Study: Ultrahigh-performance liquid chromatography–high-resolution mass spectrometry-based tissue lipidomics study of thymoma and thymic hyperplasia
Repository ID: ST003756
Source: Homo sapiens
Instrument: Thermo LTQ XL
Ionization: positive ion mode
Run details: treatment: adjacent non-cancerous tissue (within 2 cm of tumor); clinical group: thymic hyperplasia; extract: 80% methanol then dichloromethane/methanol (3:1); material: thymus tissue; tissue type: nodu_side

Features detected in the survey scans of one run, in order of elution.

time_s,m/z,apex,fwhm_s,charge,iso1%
1032,618.330,4.3e3,16,-,-
1032,922.731,3.5e3,13,-,-
1032,213.004,3.1e3,6,-,-
1033,429.372,7.3e3,6,-,-
1033,835.795,3.9e3,11,-,-
1033,161.107,3.7e3,12,-,-
1034,455.420,5.3e3,12,-,-
1034,876.861,4.8e3,5,-,-
1034,384.311,4.7e3,21,-,-
1034,498.461,3.2e3,11,-,-
1035,131.117,3.7e3,4,-,-
1036,408.335,3.3e3,11,-,-
1037,103.429,1.7e4,5,-,-
1037,905.765,5.3e3,6,-,-
1037,951.773,4.8e3,6,-,-
1037,886.785,3.6e3,5,-,-
1038,958.878,2.6e4,10,1,61
1038,925.760,2.2e4,13,1,75
1038,904.872,1.2e4,9,1,60
1038,904.803,9.6e3,7,-,-
1038,384.364,7.8e3,14,-,-
1038,158.964,4.9e3,25,-,-
1038,100.075,4.3e3,39,-,-
1038,226.211,3.3e3,6,-,-
1038,139.058,2.9e3,12,-,-
1039,909.787,4.5e4,11,1,73
1039,100.762,1.3e4,5,-,-
1039,103.653,1.0e4,5,-,-
1039,935.801,8.0e3,12,-,-
1039,904.884,7.1e3,9,-,-
1039,904.750,4.6e3,5,-,-
1039,338.319,4.4e3,33,-,-
1039,103.094,3.7e3,20,-,-
1039,883.772,1.9e4,12,1,61
1039,904.792,8.2e3,9,1,69
1039,792.707,3.3e3,7,-,-
1039,103.764,3.2e3,6,-,-
1040,880.757,3.2e3,9,-,-
1040,314.269,3.0e3,15,-,-
1041,854.807,8.1e3,14,-,-
1041,137.045,6.1e3,31,-,-
1041,879.798,5.7e3,7,-,-
1042,899.746,9.2e3,12,1,67
1042,213.005,3.8e3,27,-,-
1042,319.303,3.0e3,9,-,-
1042,340.348,2.9e3,19,-,-
1043,384.298,4.2e3,22,-,-
1044,429.395,1.3e4,25,-,-
1044,862.819,5.2e3,11,-,-
1044,265.008,3.3e3,40,-,-
1045,866.817,1.2e4,27,1,63
1045,385.335,3.8e3,10,-,-
1045,185.173,3.3e3,6,-,-
1045,129.102,3.1e3,12,-,-
1045,310.310,3.0e3,19,-,-
1045,466.399,2.9e3,32,-,-
1045,885.778,2.9e3,10,-,-
1046,429.426,5.6e3,18,-,-
1046,1046.793,3.0e3,8,-,-
1047,892.831,1.8e4,14,1,58
1047,836.805,4.5e3,10,1,81
1047,305.303,2.9e3,12,-,-
1048,383.337,5.3e3,12,-,-
1048,384.307,4.8e3,15,-,-
1048,458.402,3.3e3,9,-,-
1049,429.436,3.8e3,16,-,-
1049,256.176,3.3e3,6,-,-
1049,216.159,3.0e3,11,-,-
1050,430.395,3.1e3,28,-,-
1050,284.331,3.1e3,20,-,-
1051,121.120,1.3e4,13,-,-
1051,429.415,1.3e4,29,1,28
1051,121.124,1.1e4,7,-,-
1052,384.337,2.0e4,19,-,-
1052,953.792,3.2e3,10,-,-
1053,911.802,5.1e3,12,1,82
1053,453.386,3.1e3,20,-,-
1054,386.360,3.7e3,9,-,-
1054,172.064,3.1e3,8,-,-
1055,384.368,9.1e3,8,-,-
1055,209.153,4.5e3,26,-,-
1055,938.822,4.4e3,11,-,-
1055,937.815,3.9e3,16,-,-
1055,984.896,3.9e3,6,-,-
1055,885.788,3.5e3,6,-,-
1055,406.319,3.0e3,8,-,-
1056,200.155,7.8e3,17,-,-
1056,338.325,6.4e3,32,-,-
1056,985.897,3.9e3,13,-,-
1056,675.675,2.9e3,16,-,-
1057,880.831,2.9e4,11,1,66
1057,892.844,4.9e3,6,-,-
1057,144.065,3.3e3,21,-,-
1058,966.156,4.5e3,7,-,-
1058,303.295,3.6e3,16,-,-
1058,294.982,3.1e3,15,-,-
1059,385.342,5.7e3,15,-,-
1059,406.343,3.1e3,15,-,-
1060,894.847,8.9e3,13,1,63
1060,384.378,4.5e3,12,-,-
